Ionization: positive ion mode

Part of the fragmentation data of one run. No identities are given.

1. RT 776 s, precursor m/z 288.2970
| m/z | rel. int. |
|---|---|
| 70.0669 | 31 |
| 88.0790 | 100 |
| 102.0940 | 16 |
| 106.0906 | 90 |
| 248.9969 | 16 |
| 250.9756 | 16 |
| 252.9569 | 10 |
| 270.2848 | 15 |
| 271.2829 | 12 |
| 288.2955 | 51 |

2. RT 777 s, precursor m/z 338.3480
| m/z | rel. int. |
|---|---|
| 69.0730 | 56 |
| 79.0581 | 55 |
| 81.0733 | 58 |
| 83.0895 | 100 |
| 93.0742 | 98 |
| 95.0889 | 88 |
| 97.0684 | 47 |
| 97.1047 | 96 |
| 107.0899 | 52 |
| 121.1061 | 41 |

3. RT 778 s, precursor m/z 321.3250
| m/z | rel. int. |
|---|---|
| 95.0885 | 29 |
| 190.9996 | 33 |
| 205.0257 | 20 |
| 207.0377 | 20 |
| 248.9945 | 100 |
| 250.9882 | 37 |
| 265.0294 | 96 |
| 266.0272 | 32 |
| 267.0178 | 17 |
| 281.0562 | 59 |

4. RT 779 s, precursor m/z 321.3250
| m/z | rel. int. |
|---|---|
| 93.0735 | 19 |
| 95.0897 | 21 |
| 205.0254 | 18 |
| 248.9948 | 99 |
| 249.9975 | 19 |
| 250.9782 | 19 |
| 265.0285 | 100 |
| 266.0238 | 17 |
| 281.0569 | 63 |
| 282.0637 | 17 |

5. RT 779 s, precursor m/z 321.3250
| m/z | rel. int. |
|---|---|
| 69.0733 | 28 |
| 79.0576 | 26 |
| 81.0751 | 34 |
| 95.0883 | 42 |
| 248.9951 | 100 |
| 250.0066 | 37 |
| 250.9794 | 25 |
| 265.0273 | 100 |
| 266.0254 | 24 |
| 281.0609 | 62 |

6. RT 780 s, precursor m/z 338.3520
| m/z | rel. int. |
|---|---|
| 69.0732 | 61 |
| 79.0580 | 47 |
| 81.0734 | 68 |
| 83.0892 | 100 |
| 93.0738 | 95 |
| 95.0893 | 96 |
| 97.0684 | 49 |
| 97.1048 | 85 |
| 107.0894 | 62 |
| 121.1058 | 42 |

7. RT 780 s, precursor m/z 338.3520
| m/z | rel. int. |
|---|---|
| 107.0895 | 26 |
| 114.0941 | 16 |
| 121.1051 | 91 |
| 123.1209 | 20 |
| 125.1006 | 25 |
| 135.1212 | 100 |
| 149.1370 | 51 |
| 163.1538 | 21 |
| 296.3377 | 36 |
| 338.3495 | 14 |

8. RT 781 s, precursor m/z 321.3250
| m/z | rel. int. |
|---|---|
| 81.0740 | 68 |
| 91.0574 | 30 |
| 93.0741 | 43 |
| 95.0890 | 100 |
| 109.1052 | 29 |
| 205.0232 | 28 |
| 207.0451 | 36 |
| 248.9947 | 94 |
| 265.0275 | 79 |
| 281.0587 | 45 |

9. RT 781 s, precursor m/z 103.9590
| m/z | rel. int. |
|---|---|
| 65.0450 | 100 |
| 77.0459 | 34 |
| 93.0569 | 49 |
| 93.0652 | 37 |

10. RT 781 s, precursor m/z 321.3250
| m/z | rel. int. |
|---|---|
| 79.0578 | 34 |
| 81.0742 | 89 |
| 83.0888 | 50 |
| 93.0731 | 38 |
| 95.0896 | 82 |
| 97.1050 | 32 |
| 109.1053 | 36 |
| 248.9947 | 100 |
| 265.0270 | 96 |
| 281.0594 | 46 |

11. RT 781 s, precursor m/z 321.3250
| m/z | rel. int. |
|---|---|
| 79.0569 | 38 |
| 81.0732 | 67 |
| 83.0905 | 47 |
| 93.0732 | 32 |
| 95.0900 | 100 |
| 97.1046 | 36 |
| 109.1052 | 40 |
| 248.9952 | 100 |
| 265.0275 | 68 |
| 281.0584 | 36 |

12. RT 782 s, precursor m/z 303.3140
| m/z | rel. int. |
|---|---|
| 77.0376 | 47 |
| 79.0577 | 87 |
| 88.0783 | 35 |
| 91.0575 | 87 |
| 93.0732 | 100 |
| 95.0882 | 53 |
| 107.0895 | 74 |
| 121.1050 | 59 |
| 248.9916 | 50 |
| 256.2727 | 22 |

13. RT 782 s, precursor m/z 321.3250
| m/z | rel. int. |
|---|---|
| 67.0574 | 40 |
| 81.0747 | 55 |
| 83.0903 | 49 |
| 91.0588 | 34 |
| 95.0887 | 93 |
| 97.1063 | 56 |
| 109.1060 | 35 |
| 248.9976 | 100 |
| 265.0289 | 76 |
| 281.0580 | 38 |

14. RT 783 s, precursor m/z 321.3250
| m/z | rel. int. |
|---|---|
| 79.0590 | 32 |
| 81.0741 | 66 |
| 83.0894 | 32 |
| 93.0735 | 33 |
| 95.0893 | 76 |
| 97.1045 | 27 |
| 109.1048 | 23 |
| 248.9959 | 100 |
| 265.0291 | 58 |
| 281.0600 | 42 |

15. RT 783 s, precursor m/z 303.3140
| m/z | rel. int. |
|---|---|
| 79.0595 | 55 |
| 81.0746 | 27 |
| 91.0577 | 100 |
| 93.0751 | 49 |
| 95.0896 | 35 |
| 107.0868 | 50 |
| 121.1049 | 25 |
| 248.9937 | 42 |
| 256.2744 | 33 |
| 265.0277 | 26 |

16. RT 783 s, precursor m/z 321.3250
| m/z | rel. int. |
|---|---|
| 81.0733 | 42 |
| 95.0909 | 45 |
| 97.1055 | 31 |
| 107.0897 | 24 |
| 109.1070 | 26 |
| 205.0247 | 34 |
| 207.0418 | 22 |
| 248.9978 | 100 |
| 265.0284 | 86 |
| 281.0600 | 62 |

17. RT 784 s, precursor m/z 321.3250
| m/z | rel. int. |
|---|---|
| 81.0748 | 29 |
| 93.0730 | 24 |
| 95.0910 | 24 |
| 205.0230 | 26 |
| 248.9970 | 100 |
| 249.9962 | 33 |
| 250.9753 | 37 |
| 265.0262 | 89 |
| 281.0615 | 58 |
| 282.0631 | 26 |

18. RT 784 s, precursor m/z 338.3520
| m/z | rel. int. |
|---|---|
| 69.0735 | 68 |
| 79.0579 | 50 |
| 81.0739 | 77 |
| 83.0895 | 100 |
| 93.0738 | 97 |
| 95.0899 | 90 |
| 97.0693 | 54 |
| 97.1051 | 88 |
| 107.0895 | 60 |
| 121.1054 | 51 |

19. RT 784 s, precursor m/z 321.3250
| m/z | rel. int. |
|---|---|
| 83.0895 | 12 |
| 95.0885 | 28 |
| 248.9948 | 82 |
| 249.9953 | 20 |
| 250.9758 | 14 |
| 250.9950 | 13 |
| 265.0270 | 100 |
| 266.0303 | 15 |
| 267.0179 | 11 |
| 281.0611 | 33 |

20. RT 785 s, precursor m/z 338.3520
| m/z | rel. int. |
|---|---|
| 69.0737 | 55 |
| 79.0575 | 50 |
| 81.0734 | 60 |
| 83.0896 | 100 |
| 93.0741 | 79 |
| 95.0899 | 72 |
| 97.0694 | 39 |
| 97.1055 | 77 |
| 107.0901 | 53 |
| 121.1057 | 46 |

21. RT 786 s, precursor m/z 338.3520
| m/z | rel. int. |
|---|---|
| 69.0729 | 61 |
| 79.0587 | 47 |
| 81.0734 | 72 |
| 83.0894 | 84 |
| 93.0735 | 93 |
| 95.0895 | 85 |
| 97.0690 | 51 |
| 97.1051 | 100 |
| 107.0903 | 59 |
| 121.1060 | 47 |

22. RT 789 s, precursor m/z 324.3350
| m/z | rel. int. |
|---|---|
| 86.1003 | 50 |
| 87.1034 | 2 |
| 142.1276 | 2 |
| 156.1439 | 3 |
| 324.3346 | 100 |

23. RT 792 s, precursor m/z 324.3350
| m/z | rel. int. |
|---|---|
| 86.1001 | 40 |
| 87.1033 | 2 |
| 140.1099 | 2 |
| 142.1279 | 2 |
| 156.1440 | 2 |
| 250.9856 | 4 |
| 324.3346 | 100 |

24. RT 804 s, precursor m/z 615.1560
| m/z | rel. int. |
|---|---|
| 147.0724 | 1 |
| 221.0932 | 1 |
| 267.0144 | 1 |
| 269.0035 | 1 |
| 269.9932 | 1 |
| 271.0009 | 1 |
| 357.0808 | 1 |
| 402.9938 | 1 |
| 615.1541 | 100 |

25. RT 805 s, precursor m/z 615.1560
| m/z | rel. int. |
|---|---|
| 269.0037 | 2 |
| 270.9923 | 1 |
| 283.0581 | 1 |
| 615.1535 | 100 |

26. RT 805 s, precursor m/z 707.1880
| m/z | rel. int. |
|---|---|
| 327.0831 | 1 |
| 328.0872 | 1 |
| 707.1850 | 100 |

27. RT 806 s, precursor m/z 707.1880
| m/z | rel. int. |
|---|---|
| 327.0956 | 1 |
| 328.0869 | 1 |
| 707.1852 | 100 |

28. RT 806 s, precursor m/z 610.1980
| m/z | rel. int. |
|---|---|
| 73.0500 | 22 |
| 147.0710 | 29 |
| 149.0502 | 18 |
| 221.0916 | 47 |
| 267.0074 | 100 |
| 268.0081 | 16 |
| 268.9878 | 26 |
| 281.0597 | 58 |
| 355.0790 | 38 |
| 400.9951 | 24 |

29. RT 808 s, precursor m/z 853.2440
| m/z | rel. int. |
|---|---|
| 268.0096 | 1 |
| 269.0122 | 1 |
| 853.2453 | 100 |

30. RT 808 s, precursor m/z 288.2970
| m/z | rel. int. |
|---|---|
| 57.0719 | 7 |
| 70.0693 | 30 |
| 88.0788 | 100 |
| 102.0998 | 8 |
| 106.0907 | 72 |
| 178.9614 | 10 |
| 248.9993 | 8 |
| 270.2842 | 8 |
| 270.3015 | 11 |
| 288.2966 | 61 |
